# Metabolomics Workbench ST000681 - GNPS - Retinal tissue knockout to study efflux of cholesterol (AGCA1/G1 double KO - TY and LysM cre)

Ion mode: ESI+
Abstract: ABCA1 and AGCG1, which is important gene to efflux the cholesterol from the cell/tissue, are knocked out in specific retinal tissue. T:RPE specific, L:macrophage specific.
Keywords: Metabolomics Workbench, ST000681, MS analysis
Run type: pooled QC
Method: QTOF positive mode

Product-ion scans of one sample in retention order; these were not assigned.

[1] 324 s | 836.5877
728.5170:100 800.5191:73 740.5446:68 778.5372:60 651.5305:25 184.0730:15 617.4572:14 689.5530:9 741.4426:8 723.5430:8

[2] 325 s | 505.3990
429.3726:100 165.0910:20 505.4059:17 59.0632:17 205.1249:4 163.1118:3 429.2470:3 177.0909:3 191.1065:3 411.3571:3

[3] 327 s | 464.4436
203.1278:100 427.3813:57 429.3734:50 264.2688:27 149.0235:26 447.3369:18 165.0912:16 315.2546:15 444.4042:15 139.1129:11

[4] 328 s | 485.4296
264.2672:100 464.4473:79 203.1297:19 427.3707:19 282.2778:18 429.3681:14 252.2698:10 447.3510:10 429.3848:7 482.4394:7

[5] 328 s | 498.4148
264.2680:100 464.4460:97 165.0924:49 463.3739:37 427.3804:24 482.4587:23 429.3727:20 203.1260:18 211.0945:15 446.4349:13

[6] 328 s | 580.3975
464.4476:100 264.2735:82 165.0896:75 463.3819:55 211.0976:34 498.3332:26 413.3011:24 429.3847:23 427.3848:23 133.0658:19

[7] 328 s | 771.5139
730.5384:100 184.0739:32 721.5878:11 599.5076:4

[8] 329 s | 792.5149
730.5372:100 792.5222:16 184.0737:12 721.5903:9 385.2745:9 599.5079:7 771.5249:2

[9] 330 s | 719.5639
692.5198:100 184.0734:88 719.5617:66 577.5109:2

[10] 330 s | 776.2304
692.5174:100 719.5659:95 184.0734:66 776.2325:45 371.1001:19 355.0693:14 445.1217:11 429.0885:8 503.1090:8 741.1863:7

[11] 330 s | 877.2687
719.5658:100 692.5165:85 776.2361:55 184.0728:29 371.1053:25 429.0896:14 355.0636:13 359.0260:13 299.0616:12 445.1268:11

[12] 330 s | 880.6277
184.0734:100 185.0759:46 186.0777:23 877.7671:21 695.5034:21 125.0001:5 569.3408:3 570.3457:3 551.3303:2

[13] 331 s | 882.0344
184.0738:100 185.0769:35 697.5162:24 186.0780:19 695.5073:6 879.5692:3 124.9998:3 696.5078:3 878.5687:3 569.3423:2

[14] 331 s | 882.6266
697.5164:100 184.0735:71 880.5711:38 185.0763:32 186.0781:26 879.7615:6 696.5084:5 187.0803:5

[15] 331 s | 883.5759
883.5793:100 697.5156:30 698.5197:28 184.0735:17 185.0768:8 186.0780:8 881.5796:6 187.0806:2 880.5768:1

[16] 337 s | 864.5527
842.5785:100 864.5522:47 695.5021:36 806.5620:5

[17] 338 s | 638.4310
551.3271:100 439.2036:65 621.3117:59 495.2659:44 383.1393:26 509.1870:12 327.0786:11 219.1747:11 638.4377:10 565.2559:8

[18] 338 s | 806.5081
780.5527:100 184.0737:39 185.0759:3 220.1774:2 370.1730:2 219.1736:2 588.3373:2

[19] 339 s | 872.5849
854.5672:100 872.5805:60 184.0734:17 869.5943:3

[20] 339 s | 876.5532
872.5836:100 854.5681:96 876.5428:38 184.0737:15 817.4811:3 693.4716:2

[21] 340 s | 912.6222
854.5670:100 872.5770:66 876.5422:53 727.5590:29 184.0736:9 693.4803:8 817.4719:5 726.5551:3 725.5464:2

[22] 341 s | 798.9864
621.4847:100 762.5024:68 219.1748:61 756.5508:60 784.5386:47 704.5738:7 577.5187:7 184.0723:6 762.5937:5 599.5068:4

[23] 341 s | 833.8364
822.4805:100 621.4824:25 762.5087:18 756.5503:16 784.5668:13 184.0734:13 219.1722:5 784.5037:4 185.0770:4 637.5139:3

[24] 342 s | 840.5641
833.5791:100 822.4828:87 699.5142:63 697.5070:19 621.4899:18 782.5582:16 762.5109:16 184.0732:15 784.5557:15 698.5162:14

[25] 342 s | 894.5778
858.5063:100 717.4868:25 852.5429:14 894.5691:13 815.4637:10 695.5046:10 836.5186:9 840.5339:3 184.0736:2

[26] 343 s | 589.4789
531.4056:100 59.0639:12 345.2114:11 273.1906:5 291.1980:4

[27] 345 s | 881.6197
184.0737:100 696.5032:28 695.5023:13 185.0760:11 792.5555:4 878.7642:4

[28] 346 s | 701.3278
184.0735:100 684.4656:7 684.5037:5 119.0894:4 135.0815:4 550.4264:3 120.0882:2

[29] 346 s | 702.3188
184.0737:100 685.4122:4 685.4918:3 684.5055:2 550.4047:2 684.4752:2

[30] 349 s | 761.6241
703.5734:100 738.5248:70 597.4872:48 184.0738:35 311.2604:4

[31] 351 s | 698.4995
651.5345:100 577.5182:84 698.5032:18 681.4678:10 547.3998:7 413.3259:4 119.0852:3 529.3871:2 267.2664:2

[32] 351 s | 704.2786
184.0726:100 185.0753:25 651.5355:14 577.5177:12 686.5652:6 698.5143:4 702.3342:4 681.4674:3 124.9995:3 547.3953:2

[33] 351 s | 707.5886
184.0729:100 185.0751:32 704.5782:10 705.2859:8 124.9997:4 184.9610:3

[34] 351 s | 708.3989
184.0726:100 185.0755:33 186.0771:12 706.2839:4 124.9995:2

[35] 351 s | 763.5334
708.5428:100 622.4909:67 578.5219:46 573.4874:28 714.5037:26 184.0732:15 577.5170:6 621.4845:6 185.0768:3

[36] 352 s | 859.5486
627.5346:100 812.5413:44 184.0730:15 671.4980:13 341.3054:12 674.5157:8 207.9975:5 806.5714:5 185.0762:5 652.5369:3

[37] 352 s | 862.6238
859.5845:100 677.5494:68 844.6051:15 520.5084:11 627.5345:9 812.5403:5 674.5203:5 184.0725:4 721.5172:3 264.2696:3

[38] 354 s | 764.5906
756.5556:100 706.5377:51 184.0741:39 623.5031:32 337.2746:3

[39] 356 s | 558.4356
558.4359:100 369.3541:72 256.2624:15 147.1184:5 161.1329:5 404.3892:5 175.1496:4 243.2129:3 203.1753:2 149.1346:2

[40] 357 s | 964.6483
906.6017:100 856.5835:43 964.6512:28 934.6266:17 184.0734:12 878.5712:6 806.5666:2

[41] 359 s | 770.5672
732.5510:100 770.5651:53 738.5141:52 597.4886:47 184.0740:30 738.5779:11 313.2761:5 711.4297:3 623.5068:2

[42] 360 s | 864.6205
806.5673:100 864.6205:27 184.0736:14 809.5798:5

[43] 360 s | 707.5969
184.0731:100 185.0772:22 186.0798:8 125.0005:3

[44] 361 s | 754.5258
707.5802:100 754.5331:93 184.0736:44 185.0776:11 695.4628:9 571.4644:9 146.9823:4 565.5133:3 186.0789:3

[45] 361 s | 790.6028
732.5523:100 754.5359:87 707.5712:61 184.0731:34 649.5162:21 605.5382:15 695.4651:13 571.4700:13 369.3532:7 565.5210:4

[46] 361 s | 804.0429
603.5338:100 732.5439:27 792.5692:11 754.5334:10 790.5439:7 775.5481:6 649.5237:5 734.5572:5 707.5927:4 790.6031:4

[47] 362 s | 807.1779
184.0735:100 185.0756:18 804.9990:9 125.0006:7 184.9618:3 86.0982:3 496.3397:2 184.8566:2

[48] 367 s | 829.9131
758.5685:100 816.5537:59 631.5563:22 627.5344:20 675.5267:16 782.5712:14 184.0733:14 783.5771:4 630.5472:4 629.5486:3

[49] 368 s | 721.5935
184.0736:100 185.0763:14 719.2613:3

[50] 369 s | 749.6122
721.5567:100 739.5711:62 749.6121:39 184.0724:30 680.4998:18 556.5056:12 720.5568:3

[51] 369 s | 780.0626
184.0736:100 758.5698:74 721.4733:9 597.4791:7 651.5341:5 591.5306:4 125.0000:4 575.5024:4 496.3384:2

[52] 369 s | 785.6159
780.5532:100 184.0739:96 758.5727:40 185.0768:36 186.0785:26 721.4765:18 597.4832:13 651.5349:7 591.5369:6 783.0739:6

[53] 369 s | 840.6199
782.5690:100 785.5786:99 184.0738:26 699.5327:12 655.5551:8 185.0769:5 780.5516:4 186.0784:3

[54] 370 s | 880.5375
723.5355:100 864.5554:97 880.5410:35 806.5686:16 695.5018:10 679.5639:9 782.5729:6 184.0733:4 385.2751:3

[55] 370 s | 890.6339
832.5853:100 864.5546:23 890.6366:23 880.5464:22 723.5344:20 184.0739:15 695.5045:8 806.5651:4

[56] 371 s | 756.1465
690.5416:100 549.4869:41 184.0734:37

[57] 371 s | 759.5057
184.0733:100 185.0754:37 757.1542:16 690.5410:9 124.9998:7 184.9614:5 549.4902:4 497.3426:3 86.0977:3 756.5491:3

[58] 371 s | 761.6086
184.0736:100 759.5745:76 185.0766:30 186.0781:13 125.0002:2 759.1491:2

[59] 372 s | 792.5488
772.5279:100 761.5779:49 385.2724:41 623.5015:36 651.5219:31 388.2638:16 631.5111:12 184.0734:10 763.5988:9 734.5632:8

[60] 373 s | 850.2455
808.5844:100 184.0738:59 665.5454:7 651.5339:2 125.0003:2

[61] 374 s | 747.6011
184.0737:100 722.5118:35 185.0762:7 359.2586:7 385.2766:6 362.2439:5 581.4932:5 364.2593:4 383.2612:2 386.2755:2

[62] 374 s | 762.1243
747.5751:100 746.5692:49 184.0740:35 722.5204:7 185.0779:5 747.5009:3 577.5194:3 186.0780:2

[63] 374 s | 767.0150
626.5121:100 625.5085:92 747.5728:40 762.5907:33 624.5036:32 746.5690:19 623.5019:8 184.0733:6 761.5759:3 722.5129:3

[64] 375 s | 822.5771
786.5908:100 822.5800:85 796.5598:38 637.5529:19 361.2745:15 184.0736:13 623.5045:11 786.4968:10 764.5215:8 645.4827:8

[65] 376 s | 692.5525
692.5585:100 262.2544:96 518.4944:95 184.0739:40 536.5042:14 280.2650:13 250.2536:9 500.4844:9 577.5176:4 488.4835:3

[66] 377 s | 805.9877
649.5200:100 184.0742:42 790.5640:3 339.2907:3 747.5728:2 747.4965:2 265.2538:2

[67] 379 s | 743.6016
575.5047:100 716.5566:82 602.5140:53 184.0743:42 600.5059:14 601.5082:11 314.2797:3 315.2799:2 313.2754:2

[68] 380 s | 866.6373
725.5500:100 808.5853:32 858.6018:18 184.0743:5

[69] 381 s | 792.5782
792.5706:100 651.5253:44 579.5347:40 184.0741:14 650.5181:6 607.5549:6 731.6051:4 649.5163:4 734.5665:3 751.5499:3

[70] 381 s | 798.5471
792.5779:100 651.5272:61 184.0743:20 607.5523:8 650.5280:8 613.5549:5 579.5372:5 649.5176:4 734.5721:3 385.2740:3

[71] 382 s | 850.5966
834.6000:100 184.0741:27 850.5896:24 792.5889:15 665.5449:3

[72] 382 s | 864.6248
834.6002:100 806.5712:69 850.5944:68 679.5651:56 792.5887:50 184.0737:21 804.4807:11 723.5374:10 665.5516:9 808.5685:5

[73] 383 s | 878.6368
820.5831:100 864.5706:43 806.5652:36 679.5624:26 184.0736:22 834.5931:18 850.5935:12 792.5847:8 804.4888:5 723.5331:4

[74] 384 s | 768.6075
579.5334:100 627.5250:45 751.5482:11 626.5220:6 625.5189:5 184.0737:4 340.2929:2 327.2900:2

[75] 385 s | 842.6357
655.5659:100 657.5709:54 840.5732:51 784.5847:28 701.5475:26 656.5640:11 184.0741:4 699.5311:3

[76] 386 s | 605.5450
605.5479:100 575.3039:94 117.0117:33 514.4549:9 403.2359:7 603.3802:4 428.2433:3 291.1115:3 347.1884:2

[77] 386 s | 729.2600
605.3134:100 575.3016:30 605.5489:26 514.4682:3

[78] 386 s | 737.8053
184.0741:100 185.0768:27 186.0781:21 734.5733:20 735.2244:4 187.0810:3 125.0005:3 496.3419:2 478.3309:2

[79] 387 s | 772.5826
772.5806:100 625.5185:84 766.5645:67 184.0738:41 339.2901:12 713.4504:4

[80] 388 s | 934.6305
934.6302:100 818.5951:68 677.5405:27 772.5797:23 184.0737:23 735.5729:16 734.5641:3 676.5424:3 766.5641:3 625.5179:3

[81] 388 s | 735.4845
184.0736:100 185.0752:45 733.2311:18 125.0003:10 184.8567:8 497.3441:6 184.9662:5 732.6116:4 86.0980:4 479.3338:4

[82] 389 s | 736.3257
184.0735:100 185.0759:52 186.0777:25 734.2285:9 125.0004:7 497.3431:3 86.0982:2

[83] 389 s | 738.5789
738.5806:100 184.0737:47 736.5766:42 185.0769:18 186.0779:13 187.0813:2 125.0010:2

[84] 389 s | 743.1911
738.5809:100 734.5684:60 184.0736:41 602.5215:36 736.5756:19 735.5702:15 185.0770:8 186.0780:6 601.5141:5

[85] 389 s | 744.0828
734.5700:100 738.5787:66 602.5198:66 184.0733:58 735.5728:40 736.5672:26 603.5243:9 601.5241:7 185.0762:6 742.5693:4

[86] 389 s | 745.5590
734.5669:100 743.5698:49 184.0731:36 735.5695:31 602.5227:23 738.5801:21 736.5713:15 603.5230:8 697.4794:8 573.4826:4

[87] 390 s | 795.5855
579.5342:100 756.5513:98 697.4791:21 778.5610:16 795.5905:16 573.4839:16 551.5032:7 737.5772:5 385.2729:3 606.5537:3

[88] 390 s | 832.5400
810.6009:100 184.0739:24 491.2760:2

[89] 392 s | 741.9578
601.5178:100 674.5102:39 311.2578:15 184.0735:15 364.2612:8 533.4918:6

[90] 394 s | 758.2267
184.0740:100 609.5247:26 750.5403:13 185.0767:7 734.5696:3 756.5526:3 739.6111:2

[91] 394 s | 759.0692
184.0735:100 185.0768:14 609.5217:13 756.5523:9 750.5479:7 734.5638:6 735.5607:3 740.6147:2

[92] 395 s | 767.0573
764.5971:100 626.5212:18 184.0738:11 623.5040:8 579.5356:6 763.5955:6 625.5199:5 186.0783:4 185.0769:4 764.5208:4

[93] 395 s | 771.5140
760.5852:100 764.5966:68 767.5404:35 626.5225:34 184.0735:28 761.5878:13 723.4942:13 625.5172:10 599.4976:9 766.5471:7

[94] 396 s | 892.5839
892.5862:100 782.5649:93 834.6008:85 760.5821:80 751.5655:69 184.0739:21 764.5944:19 723.4942:14 761.5877:13 783.5703:12

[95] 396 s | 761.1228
184.0736:100 185.0753:31 125.0005:13 759.1619:12 184.9617:6 184.8564:6 86.0979:6 758.1583:4 496.3388:4 497.3424:3

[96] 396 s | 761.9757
184.0735:100 185.0760:32 125.0004:7 759.1586:4 86.0981:3 186.0775:3

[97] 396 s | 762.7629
184.0734:100 185.0759:43 186.0777:22 760.1607:9 125.0002:5

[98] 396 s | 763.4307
184.0741:100 185.0770:38 186.0785:25 761.1577:5 187.0813:3 125.0007:2

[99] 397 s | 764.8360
184.0741:100 185.0771:42 186.0785:36 579.5343:8 623.5040:7 187.0812:6 762.5899:6 125.0005:3

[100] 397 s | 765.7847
763.5955:100 184.0744:33 185.0760:19 186.0789:17 579.5342:8 624.4994:6 623.5040:6 580.5432:6 187.0808:4
